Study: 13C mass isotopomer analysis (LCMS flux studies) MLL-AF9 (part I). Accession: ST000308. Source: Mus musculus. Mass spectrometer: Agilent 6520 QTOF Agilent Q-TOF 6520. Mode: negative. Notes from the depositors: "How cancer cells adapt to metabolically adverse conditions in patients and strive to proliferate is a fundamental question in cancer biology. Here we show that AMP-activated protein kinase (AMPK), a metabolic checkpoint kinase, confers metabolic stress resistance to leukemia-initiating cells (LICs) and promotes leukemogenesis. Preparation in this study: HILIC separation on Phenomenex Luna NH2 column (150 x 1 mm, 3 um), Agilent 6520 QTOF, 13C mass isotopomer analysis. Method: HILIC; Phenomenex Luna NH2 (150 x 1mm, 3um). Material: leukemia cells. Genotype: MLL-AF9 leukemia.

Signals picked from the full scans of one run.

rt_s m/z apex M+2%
127 402.313 9.3e3 -
127 633.508 6.7e3 -
128 663.541 9.1e3 -
129 587.320 1.8e4 -
129 473.383 1.6e4 8
129 653.492 1.2e4 -
130 682.592 1.5e5 -
130 684.599 1.3e5 -
131 421.308 8.9e4 35
131 686.610 4.9e4 -
131 715.435 8.1e3 39
132 435.325 5.6e3 -
133 683.592 7.7e4 -
133 655.503 2.3e4 -
133 681.538 9.7e3 -
133 737.338 6.0e3 67
133 664.578 5.7e3 -
133 694.649 5.5e3 -
134 449.339 9.7e4 36
134 687.610 2.2e4 -
134 996.011 1.4e4 -
134 669.603 1.1e4 -
134 643.582 4.6e3 -
135 655.509 2.2e4 -
135 733.576 9.3e3 -
135 689.615 8.6e3 -
135 710.622 4.8e3 -
135 635.488 4.7e3 49
136 659.543 1.6e5 -
136 677.549 6.9e4 55
136 660.556 6.7e4 -
136 661.541 6.2e4 -
136 658.583 6.1e4 -
136 656.573 5.9e4 -
136 670.623 3.7e4 38
136 668.606 2.5e4 -
136 635.208 2.3e4 52
136 642.586 1.2e4 -
136 705.550 8.2e3 -
136 690.627 7.7e3 -
136 614.562 7.4e3 -
136 753.558 5.2e3 -
136 635.483 4.6e3 50
136 640.577 4.5e3 -
137 441.133 2.6e5 42
137 955.975 2.9e4 35
137 321.075 2.2e4 42
137 467.311 2.0e4 35
137 666.598 1.8e4 -
137 233.154 1.3e4 -
137 515.151 1.1e4 46
137 395.093 1.1e4 -
137 119.036 6.5e3 -
137 751.573 5.6e3 -
137 685.433 5.5e3 -
137 468.314 5.3e3 -
137 463.355 5.2e3 -
137 397.092 5.0e3 -
137 390.831 4.8e3 -
138 405.155 6.6e4 12
138 285.098 1.8e4 15
138 599.231 1.2e4 23
138 479.173 7.1e3 -
138 359.118 6.8e3 18
139 519.109 4.4e4 -
139 271.100 1.9e4 -
139 501.097 1.0e4 58
139 465.296 1.0e4 -
139 271.152 9.7e3 -
139 694.660 6.5e3 -
139 708.644 6.3e3 -
139 707.631 5.1e3 -
139 401.051 5.0e3 -
140 530.301 2.3e5 38
140 556.319 6.4e4 -
140 480.308 4.9e4 9
140 580.355 2.6e4 -
140 521.106 2.1e4 -
140 235.180 1.8e4 -
140 255.231 1.4e4 -
140 528.290 1.2e4 -
140 506.323 1.2e4 -
140 502.271 9.2e3 -
140 391.287 7.5e3 -
140 602.320 7.0e3 -
140 289.058 6.9e3 -
140 1025.636 6.6e3 -
140 604.318 6.5e3 -
140 552.326 5.7e3 -
140 327.030 5.5e3 -
141 558.331 1.4e5 38
141 554.343 1.1e5 -
141 582.375 5.6e4 15
141 540.364 3.3e4 -
141 508.339 2.5e4 13
141 542.338 1.8e4 -
141 566.378 8.0e3 -
141 1053.663 7.0e3 55
141 564.347 6.2e3 -
141 369.241 4.8e3 -
141 492.345 4.7e3 -
142 516.320 7.6e4 39
142 466.327 2.0e4 -
142 388.153 8.4e3 -
143 656.405 8.4e3 49
144 544.348 1.9e4 -
144 332.058 1.6e4 39
144 546.348 6.8e3 -
146 539.252 5.6e3 -
146 647.464 5.1e3 -
149 750.543 1.2e4 -
149 701.521 6.0e3 -
149 489.277 5.1e3 -
151 473.281 4.6e3 -
152 700.528 7.0e3 -
152 751.547 6.6e3 -
152 728.553 5.2e3 26
152 847.648 5.2e3 -
153 421.225 2.9e4 9
153 351.220 5.9e3 -
153 770.484 4.6e3 -
154 421.306 2.9e4 34
154 321.209 1.2e4 -
154 445.352 1.1e4 -
155 337.205 8.5e3 -
155 528.272 5.3e3 -
156 307.193 1.9e4 -
156 381.232 5.4e3 -
158 293.178 9.2e4 6
158 323.189 6.4e3 -
159 865.502 6.8e4 29
160 465.303 3.1e4 12
160 279.163 1.8e4 8
160 309.173 9.1e3 -
160 353.203 6.0e3 -
161 258.920 5.7e3 -
163 265.147 2.4e5 6
163 339.199 6.0e4 8
163 429.079 8.0e3 12
164 841.502 9.6e3 -
166 325.183 1.1e5 7
166 248.972 3.9e4 -
166 791.487 1.1e4 -
166 868.520 1.0e4 -
166 727.546 9.2e3 -
166 524.277 4.6e3 -
167 817.502 4.5e4 -
167 183.011 7.2e3 -
168 500.277 2.8e4 16
169 311.168 1.2e5 7
169 460.282 6.5e3 -
170 843.520 7.0e3 -
171 476.277 2.9e4 -
171 462.298 2.7e4 -
172 297.152 4.0e4 8
172 478.293 3.2e4 -
172 869.533 7.9e3 -
172 243.062 6.2e3 -
173 436.283 1.2e5 -
174 279.038 1.7e4 45
175 743.490 7.9e3 -
175 450.302 4.8e3 -
176 452.277 6.6e4 6
177 480.309 2.0e5 6
177 464.314 7.1e4 -
177 769.504 2.3e4 -
177 538.268 6.9e3 -
178 793.503 2.6e4 -
179 438.296 1.4e4 12
180 819.518 7.0e4 18
181 466.326 1.1e4 13
182 209.083 1.9e4 7
184 535.340 6.0e3 40
185 327.233 7.3e3 -
188 822.570 1.0e4 -
189 303.232 1.5e4 -
189 796.534 7.4e3 -
190 307.263 4.5e3 -
191 795.518 1.2e4 -
191 492.344 4.9e3 -
192 207.137 7.3e3 -
192 719.486 5.3e3 28
193 726.543 1.8e4 -
194 283.264 8.1e5 2
194 281.247 4.6e4 -
194 311.294 1.1e4 -
194 379.251 8.3e3 -
194 373.294 7.8e3 11
194 319.239 6.1e3 -
195 279.232 1.9e4 -
195 745.502 1.5e4 16
195 269.247 1.4e4 -
198 771.517 3.0e4 -
199 255.232 4.7e5 2
200 253.216 5.8e3 -
200 770.510 5.7e3 -
201 351.220 5.5e3 -
203 449.338 1.9e4 38
204 241.216 1.4e4 -
204 473.383 9.2e3 11
